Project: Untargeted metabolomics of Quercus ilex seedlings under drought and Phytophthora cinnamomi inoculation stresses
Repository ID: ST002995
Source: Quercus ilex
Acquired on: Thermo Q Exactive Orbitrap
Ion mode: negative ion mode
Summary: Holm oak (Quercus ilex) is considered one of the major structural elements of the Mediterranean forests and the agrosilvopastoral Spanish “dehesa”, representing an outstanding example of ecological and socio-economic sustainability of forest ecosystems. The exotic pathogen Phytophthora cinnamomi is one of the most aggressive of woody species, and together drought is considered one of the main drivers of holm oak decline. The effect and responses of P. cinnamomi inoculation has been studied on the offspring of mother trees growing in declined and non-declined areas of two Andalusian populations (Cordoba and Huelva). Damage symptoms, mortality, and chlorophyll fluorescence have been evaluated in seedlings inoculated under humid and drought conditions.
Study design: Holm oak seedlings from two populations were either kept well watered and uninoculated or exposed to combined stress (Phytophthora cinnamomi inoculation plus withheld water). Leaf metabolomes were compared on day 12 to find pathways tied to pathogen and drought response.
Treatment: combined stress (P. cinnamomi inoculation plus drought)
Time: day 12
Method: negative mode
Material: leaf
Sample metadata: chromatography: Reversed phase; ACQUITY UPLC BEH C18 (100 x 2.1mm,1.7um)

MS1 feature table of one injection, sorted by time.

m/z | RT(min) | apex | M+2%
405.085 | 4.11 | 9.2e5 | -
594.065 | 4.11 | 8.9e5 | -
457.171 | 4.11 | 6.5e5 | -
439.160 | 4.12 | 2.1e6 | -
116.928 | 4.12 | 6.5e6 | -
865.198 | 4.12 | 2.8e6 | 14
121.029 | 4.13 | 3.8e6 | -
647.198 | 4.13 | 1.2e6 | 7
584.105 | 4.13 | 8.2e5 | -
431.155 | 4.14 | 1.5e6 | -
403.124 | 4.14 | 9.1e5 | -
407.134 | 4.14 | 7.0e5 | -
291.012 | 4.15 | 1.9e6 | -
858.065 | 4.15 | 7.0e5 | -
177.019 | 4.15 | 6.4e6 | -
469.171 | 4.15 | 2.7e6 | 6
353.121 | 4.15 | 2.5e6 | -
337.105 | 4.15 | 2.0e6 | -
275.105 | 4.15 | 1.5e6 | 27
219.123 | 4.15 | 1.3e6 | -
116.928 | 4.16 | 6.8e6 | -
403.066 | 4.16 | 7.9e5 | -
175.061 | 4.17 | 1.1e6 | -
407.098 | 4.18 | 1.5e6 | -
382.114 | 4.19 | 2.2e6 | -
521.090 | 4.19 | 9.5e5 | -
567.096 | 4.20 | 3.3e6 | 6
78.959 | 4.20 | 3.0e6 | -
527.140 | 4.20 | 2.9e6 | 6
551.080 | 4.20 | 1.6e6 | 6
113.555 | 4.20 | 7.3e5 | -
489.080 | 4.20 | 1.3e6 | -
511.108 | 4.21 | 2.7e6 | 6
445.135 | 4.21 | 1.4e6 | -
827.123 | 4.21 | 9.0e5 | 10
112.420 | 4.21 | 7.1e5 | -
371.098 | 4.21 | 8.8e5 | -
557.151 | 4.21 | 8.2e5 | -
467.036 | 4.21 | 8.1e5 | -
822.099 | 4.21 | 7.3e5 | -
571.203 | 4.22 | 7.6e5 | -
116.928 | 4.23 | 6.8e6 | -
177.019 | 4.23 | 1.7e6 | -
686.064 | 4.23 | 7.3e5 | -
179.035 | 4.23 | 5.8e6 | -
541.169 | 4.23 | 2.3e6 | 5
511.179 | 4.23 | 1.7e6 | -
392.038 | 4.23 | 8.1e5 | -
557.185 | 4.23 | 7.9e5 | -
303.051 | 4.23 | 7.7e5 | -
293.028 | 4.24 | 1.0e6 | -
353.087 | 4.24 | 7.7e5 | -
175.097 | 4.24 | 1.7e6 | -
647.198 | 4.25 | 3.3e6 | 10
455.156 | 4.25 | 8.3e5 | -
539.140 | 4.25 | 6.9e5 | -
116.928 | 4.25 | 7.0e6 | -
425.145 | 4.25 | 2.8e6 | 5
807.094 | 4.25 | 8.4e5 | -
523.166 | 4.26 | 2.0e6 | 6
100.933 | 4.26 | 1.7e6 | -
631.203 | 4.26 | 6.7e5 | -
437.108 | 4.27 | 7.4e6 | 3
198.936 | 4.27 | 1.8e6 | -
167.035 | 4.27 | 8.5e5 | -
325.140 | 4.27 | 7.8e5 | -
207.931 | 4.27 | 1.5e6 | -
176.936 | 4.27 | 1.0e6 | -
409.059 | 4.28 | 1.0e6 | -
101.024 | 4.28 | 9.5e5 | -
175.061 | 4.28 | 1.6e6 | -
243.048 | 4.28 | 9.5e5 | -
143.035 | 4.28 | 8.8e5 | -
113.555 | 4.28 | 6.6e5 | -
391.124 | 4.29 | 6.5e5 | -
216.928 | 4.29 | 1.6e6 | -
453.119 | 4.29 | 9.0e5 | -
483.114 | 4.30 | 4.3e6 | 5
597.107 | 4.30 | 1.1e6 | -
501.182 | 4.30 | 1.0e6 | -
323.117 | 4.31 | 7.7e5 | -
686.064 | 4.31 | 7.3e5 | -
325.092 | 4.31 | 2.5e6 | -
241.892 | 4.31 | 1.1e6 | -
729.145 | 4.32 | 1.0e6 | -
498.138 | 4.32 | 7.2e5 | -
430.150 | 4.32 | 7.1e5 | -
116.928 | 4.33 | 7.1e6 | -
384.145 | 4.33 | 4.0e6 | 3
482.122 | 4.33 | 7.2e5 | -
369.082 | 4.33 | 3.8e6 | 3
78.959 | 4.33 | 2.6e6 | -
415.124 | 4.33 | 2.6e6 | -
355.103 | 4.34 | 3.5e6 | -
538.055 | 4.34 | 1.4e6 | -
429.103 | 4.34 | 1.4e6 | -
259.072 | 4.34 | 1.3e6 | -
576.053 | 4.34 | 7.7e5 | -
419.156 | 4.35 | 7.9e5 | -
347.077 | 4.35 | 2.2e6 | -
287.150 | 4.37 | 7.7e6 | -
100.933 | 4.37 | 1.6e6 | -
371.098 | 4.37 | 1.1e6 | -
355.137 | 4.37 | 6.5e5 | -
523.166 | 4.38 | 2.8e6 | 6
113.554 | 4.38 | 7.6e5 | -
437.108 | 4.38 | 7.2e5 | -
116.928 | 4.39 | 7.4e6 | -
112.420 | 4.39 | 7.2e5 | -
199.097 | 4.39 | 1.1e6 | -
503.177 | 4.39 | 7.2e5 | -
153.019 | 4.40 | 4.3e6 | -
407.098 | 4.40 | 4.3e6 | 4
100.933 | 4.40 | 1.9e6 | -
407.156 | 4.40 | 7.6e5 | -
493.154 | 4.41 | 1.7e6 | -
300.108 | 4.41 | 2.6e6 | -
587.057 | 4.41 | 2.3e6 | -
477.137 | 4.41 | 2.2e6 | -
415.137 | 4.41 | 1.0e6 | 27
113.556 | 4.41 | 7.3e5 | -
414.101 | 4.41 | 6.9e5 | -
336.085 | 4.41 | 6.7e5 | -
153.019 | 4.42 | 4.2e6 | -
675.111 | 4.42 | 2.3e6 | 9
645.122 | 4.42 | 1.3e6 | 10
491.123 | 4.42 | 1.2e6 | -
691.127 | 4.42 | 6.7e5 | -
195.066 | 4.43 | 8.0e5 | -
89.024 | 4.43 | 1.5e6 | -
168.989 | 4.43 | 6.5e5 | -
229.069 | 4.44 | 3.0e6 | -
259.058 | 4.44 | 2.1e6 | -
281.040 | 4.44 | 9.9e5 | -
112.420 | 4.44 | 6.6e5 | -
337.093 | 4.44 | 5.1e6 | 3
459.150 | 4.44 | 1.2e6 | -
395.119 | 4.44 | 1.2e6 | -
576.126 | 4.44 | 7.4e5 | -
401.087 | 4.45 | 1.6e6 | -
241.108 | 4.45 | 1.6e6 | -
327.052 | 4.45 | 1.3e6 | -
319.082 | 4.45 | 1.1e6 | -
403.124 | 4.45 | 7.5e5 | -
215.035 | 4.45 | 7.6e5 | -
116.928 | 4.46 | 7.4e6 | -
371.134 | 4.46 | 2.6e6 | -
411.187 | 4.46 | 6.6e5 | -
293.124 | 4.46 | 6.9e6 | 2
541.025 | 4.46 | 3.8e6 | -
327.072 | 4.46 | 2.6e6 | -
663.062 | 4.46 | 2.2e6 | -
323.032 | 4.46 | 1.6e6 | 30
541.192 | 4.46 | 1.3e6 | -
662.055 | 4.46 | 7.4e5 | -
349.092 | 4.46 | 7.4e5 | -
541.213 | 4.47 | 3.6e6 | 7
407.156 | 4.47 | 1.5e6 | 46
437.025 | 4.47 | 8.4e5 | 29
429.103 | 4.47 | 2.2e6 | -
497.092 | 4.47 | 7.7e5 | -
439.161 | 4.48 | 7.2e5 | -
551.039 | 4.49 | 2.6e6 | -
467.119 | 4.49 | 1.7e6 | -
466.028 | 4.49 | 6.7e5 | -
477.067 | 4.49 | 1.8e6 | -
617.049 | 4.49 | 1.4e6 | -
599.180 | 4.49 | 1.2e6 | -
583.164 | 4.49 | 1.2e6 | -
485.187 | 4.49 | 1.1e6 | -
587.057 | 4.49 | 9.6e5 | -
116.928 | 4.51 | 7.9e6 | -
385.114 | 4.51 | 6.7e6 | -
403.064 | 4.51 | 2.9e6 | -
100.933 | 4.51 | 1.9e6 | -
335.077 | 4.51 | 1.6e6 | -
503.177 | 4.51 | 1.3e6 | -
387.048 | 4.51 | 1.2e6 | -
357.059 | 4.51 | 9.6e5 | -
469.171 | 4.51 | 8.4e5 | 51
617.551 | 4.51 | 8.2e5 | -
325.048 | 4.51 | 7.0e5 | -
159.066 | 4.52 | 1.2e6 | -
453.103 | 4.52 | 8.5e5 | -
469.150 | 4.52 | 8.0e5 | -
353.145 | 4.52 | 1.7e6 | -
447.150 | 4.53 | 5.0e6 | 4
363.166 | 4.53 | 2.7e6 | -
411.187 | 4.53 | 1.8e6 | -
512.059 | 4.53 | 1.6e6 | -
468.044 | 4.53 | 6.6e5 | -
437.108 | 4.53 | 5.7e6 | 6
611.067 | 4.53 | 9.0e5 | -
285.134 | 4.53 | 8.1e5 | -
541.192 | 4.54 | 2.4e6 | -
429.140 | 4.54 | 1.1e6 | -
521.202 | 4.54 | 8.3e5 | -
587.197 | 4.54 | 7.4e5 | -
449.202 | 4.54 | 1.6e6 | -
491.123 | 4.54 | 9.3e5 | -
177.019 | 4.54 | 8.3e5 | -
579.171 | 4.55 | 1.1e6 | -
512.561 | 4.55 | 7.8e5 | -
451.218 | 4.55 | 1.6e6 | -
287.150 | 4.55 | 1.6e6 | -
116.928 | 4.56 | 8.3e6 | -
293.124 | 4.56 | 3.5e6 | -
323.032 | 4.56 | 7.7e5 | 26
511.202 | 4.56 | 1.3e6 | -
325.092 | 4.57 | 2.4e6 | -
100.933 | 4.57 | 2.1e6 | -
363.119 | 4.57 | 1.0e6 | -
351.129 | 4.57 | 2.3e6 | -
189.077 | 4.57 | 2.0e6 | -
387.105 | 4.57 | 1.1e6 | 38
517.095 | 4.57 | 9.0e5 | -
547.085 | 4.57 | 8.3e5 | -
197.045 | 4.57 | 7.6e5 | -
465.122 | 4.58 | 3.1e6 | -
543.192 | 4.58 | 2.2e6 | -
107.050 | 4.58 | 1.9e6 | -
206.082 | 4.58 | 6.5e5 | -
463.146 | 4.58 | 6.5e5 | -
151.040 | 4.58 | 4.9e6 | -
533.187 | 4.58 | 4.0e6 | 7
399.035 | 4.58 | 9.9e5 | -
382.114 | 4.59 | 4.7e6 | 3
361.093 | 4.59 | 1.3e6 | -
439.085 | 4.59 | 1.2e6 | -
569.169 | 4.60 | 1.7e6 | -
553.153 | 4.60 | 1.6e6 | -
113.555 | 4.60 | 7.6e5 | -
477.138 | 4.60 | 3.1e6 | -
415.137 | 4.60 | 2.5e6 | 28
112.420 | 4.60 | 7.4e5 | -
493.154 | 4.61 | 7.0e6 | 5
379.160 | 4.61 | 3.9e6 | 3
471.172 | 4.61 | 1.6e6 | -
435.129 | 4.61 | 8.0e5 | -
355.103 | 4.61 | 7.4e5 | -
475.144 | 4.61 | 7.3e5 | -
78.959 | 4.61 | 3.1e6 | -
463.182 | 4.61 | 9.7e5 | -
353.121 | 4.62 | 9.5e5 | -
337.093 | 4.62 | 1.4e6 | -
199.097 | 4.62 | 1.2e6 | -
100.933 | 4.63 | 2.1e6 | -
285.134 | 4.63 | 2.0e6 | -
391.122 | 4.63 | 7.5e5 | -
116.928 | 4.63 | 8.4e6 | -
591.187 | 4.63 | 2.4e6 | 11
407.098 | 4.63 | 1.3e6 | -
393.176 | 4.64 | 2.2e6 | -
527.064 | 4.64 | 1.4e6 | -
543.192 | 4.64 | 2.2e6 | 8
157.050 | 4.64 | 2.1e6 | -
121.029 | 4.64 | 9.1e5 | -
164.957 | 4.65 | 7.6e6 | -
225.077 | 4.65 | 1.3e6 | -
551.213 | 4.65 | 7.7e5 | -
361.150 | 4.66 | 1.1e6 | -
407.155 | 4.66 | 9.3e5 | -
359.077 | 4.66 | 7.2e5 | -
261.134 | 4.67 | 6.2e6 | -
627.229 | 4.67 | 2.2e6 | -
305.124 | 4.67 | 7.8e5 | -
453.176 | 4.67 | 6.9e5 | -
190.928 | 4.67 | 1.5e6 | -
78.959 | 4.69 | 2.8e6 | -
409.059 | 4.69 | 9.8e5 | -
146.938 | 4.69 | 8.7e5 | -
662.054 | 4.69 | 7.3e5 | -
523.145 | 4.69 | 5.9e6 | 5
209.082 | 4.69 | 5.6e6 | -
637.138 | 4.69 | 1.6e6 | -
377.087 | 4.69 | 1.2e6 | -
407.134 | 4.69 | 1.1e6 | -
525.218 | 4.69 | 9.7e5 | -
405.080 | 4.69 | 7.1e5 | -
307.085 | 4.70 | 1.2e6 | -
533.187 | 4.70 | 9.6e5 | -
221.082 | 4.70 | 6.9e5 | -
513.172 | 4.70 | 5.5e6 | -
78.959 | 4.70 | 3.1e6 | -
398.088 | 4.70 | 9.8e5 | -
401.145 | 4.71 | 1.7e6 | -
499.122 | 4.71 | 9.5e5 | -
443.155 | 4.71 | 9.3e5 | -
609.145 | 4.71 | 7.1e5 | -
447.150 | 4.72 | 7.5e6 | 4
407.098 | 4.72 | 4.6e6 | 4
515.137 | 4.72 | 2.5e6 | -
369.082 | 4.72 | 1.2e6 | -
437.122 | 4.72 | 8.3e5 | 33
521.202 | 4.72 | 4.6e6 | 8
567.208 | 4.72 | 3.2e6 | 7
135.045 | 4.72 | 2.1e6 | -
299.077 | 4.72 | 1.2e6 | -
621.198 | 4.72 | 8.0e5 | -
619.179 | 4.72 | 7.3e5 | -
413.070 | 4.73 | 4.2e6 | -
433.135 | 4.73 | 1.2e6 | -
113.555 | 4.73 | 8.4e5 | -
627.229 | 4.73 | 5.9e6 | 9
541.192 | 4.73 | 1.5e6 | -
167.035 | 4.73 | 9.3e5 | -
461.164 | 4.73 | 7.0e5 | -
345.082 | 4.73 | 6.7e5 | -
587.197 | 4.74 | 6.6e5 | -
425.085 | 4.74 | 4.4e6 | 4
263.059 | 4.74 | 3.3e6 | 4
441.101 | 4.74 | 2.0e6 | -
347.134 | 4.74 | 1.5e6 | -
447.067 | 4.74 | 1.2e6 | -
551.213 | 4.74 | 9.6e5 | -
465.103 | 4.74 | 7.0e5 | -
395.095 | 4.75 | 4.8e6 | 3
100.933 | 4.75 | 2.7e6 | -
385.114 | 4.75 | 2.1e6 | -
463.083 | 4.75 | 8.7e5 | -
655.224 | 4.75 | 7.0e5 | -
663.061 | 4.75 | 6.6e5 | -
89.024 | 4.75 | 1.5e6 | -
131.071 | 4.76 | 7.3e6 | -
431.192 | 4.77 | 4.3e6 | 4
407.109 | 4.77 | 1.2e6 | -
172.098 | 4.77 | 7.9e5 | -
515.197 | 4.78 | 7.0e6 | 6
465.122 | 4.78 | 6.8e6 | 4
189.077 | 4.78 | 2.4e6 | -
351.129 | 4.78 | 2.4e6 | -
449.106 | 4.78 | 1.7e6 | -
499.179 | 4.78 | 1.3e6 | -
387.106 | 4.78 | 1.3e6 | 33
567.170 | 4.78 | 9.2e5 | -
583.185 | 4.78 | 9.1e5 | -
113.556 | 4.78 | 8.6e5 | -
112.419 | 4.78 | 8.4e5 | -
241.072 | 4.78 | 1.5e6 | -
543.192 | 4.79 | 1.5e6 | -
321.109 | 4.79 | 6.7e5 | -
729.145 | 4.79 | 9.6e5 | 12
509.150 | 4.79 | 7.8e5 | -
521.202 | 4.80 | 7.4e6 | 6
567.208 | 4.80 | 2.8e6 | 7
571.203 | 4.80 | 1.2e6 | -
619.179 | 4.80 | 9.7e5 | -
589.191 | 4.80 | 9.0e5 | -
635.196 | 4.80 | 7.7e5 | -
401.048 | 4.80 | 3.0e6 | -
201.113 | 4.80 | 1.9e6 | -
483.208 | 4.80 | 7.9e5 | -
112.982 | 4.81 | 2.3e6 | -
653.281 | 4.81 | 8.0e5 | -
473.166 | 4.81 | 1.0e6 | -
499.127 | 4.81 | 6.5e5 | -
439.145 | 4.82 | 7.1e5 | -
229.048 | 4.82 | 5.5e6 | -
285.132 | 4.82 | 5.4e6 | -
85.066 | 4.82 | 1.2e6 | -
677.059 | 4.82 | 1.0e6 | -
230.996 | 4.82 | 7.9e5 | -
353.119 | 4.82 | 7.0e5 | -
316.061 | 4.82 | 6.6e5 | -
251.030 | 4.83 | 5.2e6 | -
267.046 | 4.83 | 2.1e6 | -
275.993 | 4.83 | 1.4e6 | -
261.029 | 4.83 | 1.2e6 | -
189.030 | 4.83 | 1.2e6 | -
319.017 | 4.83 | 8.8e5 | -
311.134 | 4.83 | 6.7e5 | -
373.092 | 4.83 | 6.6e5 | -
393.176 | 4.83 | 2.8e6 | -
545.208 | 4.84 | 1.1e6 | -
659.197 | 4.84 | 7.3e5 | -
461.164 | 4.84 | 6.8e5 | -
555.135 | 4.84 | 8.1e5 | -
539.176 | 4.85 | 2.9e6 | -
439.106 | 4.85 | 1.4e6 | -
327.108 | 4.85 | 1.2e6 | -
78.959 | 4.85 | 2.9e6 | -
112.419 | 4.85 | 9.1e5 | -
541.192 | 4.86 | 3.4e6 | -
377.181 | 4.86 | 2.0e6 | -
587.197 | 4.87 | 1.4e6 | -
405.130 | 4.87 | 9.6e5 | -
555.207 | 4.87 | 6.8e5 | -
100.933 | 4.87 | 2.8e6 | -
375.165 | 4.87 | 2.1e6 | -
443.155 | 4.87 | 1.8e6 | -
609.109 | 4.87 | 1.5e6 | -
525.218 | 4.87 | 1.3e6 | -
627.171 | 4.87 | 1.1e6 | -
113.555 | 4.87 | 9.2e5 | -
287.067 | 4.88 | 2.3e6 | -
527.234 | 4.88 | 1.8e6 | -
112.420 | 4.88 | 7.6e5 | -
285.132 | 4.89 | 2.5e6 | -
563.234 | 4.89 | 1.7e6 | -
353.087 | 4.89 | 1.3e6 | -
